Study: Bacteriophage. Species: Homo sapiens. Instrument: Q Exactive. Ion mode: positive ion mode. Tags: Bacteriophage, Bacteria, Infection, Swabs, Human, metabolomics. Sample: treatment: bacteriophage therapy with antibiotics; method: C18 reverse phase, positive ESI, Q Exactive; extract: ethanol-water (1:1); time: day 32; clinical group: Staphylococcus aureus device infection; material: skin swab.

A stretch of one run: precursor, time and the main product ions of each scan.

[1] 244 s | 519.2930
71.050 / 8.51 | 81.070 / 7.56 | 93.070 / 7.53 | 95.049 / 11.85 | 107.086 / 7.42 | 109.065 / 7.74 | 117.070 / 7.70 | 127.112 / 7.94 | 135.081 / 9.01 | 143.086 / 7.96 | 143.107 / 7.20 | 363.216 / 10.89 | 403.210 / 10.74 | 519.285 / 100.00

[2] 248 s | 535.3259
95.086 / 11.83 | 107.086 / 16.35 | 109.065 / 11.60 | 121.065 / 13.05 | 125.096 / 11.66 | 127.112 / 16.65 | 163.112 / 12.27 | 319.152 / 14.20 | 333.206 / 18.59 | 335.182 / 15.16 | 379.211 / 21.00 | 393.228 / 11.78 | 419.242 / 14.01 | 535.331 / 100.00

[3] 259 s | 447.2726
67.055 / 39.14 | 81.070 / 61.38 | 95.086 / 45.39 | 107.086 / 46.10 | 109.065 / 56.50 | 121.101 / 39.86 | 133.065 / 80.06 | 133.101 / 100.00 | 135.117 / 48.37 | 139.112 / 44.21 | 145.102 / 39.08 | 149.097 / 46.07 | 164.975 / 36.19 | 363.214 / 70.14

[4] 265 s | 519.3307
97.101 / 10.27 | 107.086 / 18.15 | 109.102 / 9.15 | 121.101 / 9.18 | 125.096 / 20.08 | 127.111 / 9.11 | 133.102 / 9.99 | 137.096 / 9.20 | 149.097 / 10.72 | 151.113 / 9.74 | 173.095 / 9.16 | 319.190 / 9.32 | 363.216 / 15.97 | 519.328 / 100.00

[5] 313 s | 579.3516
81.070 / 10.16 | 89.060 / 11.05 | 97.101 / 8.34 | 173.096 / 13.61 | 215.882 / 7.50 | 335.218 / 12.08 | 381.316 / 10.61 | 433.009 / 7.79 | 579.352 / 100.00
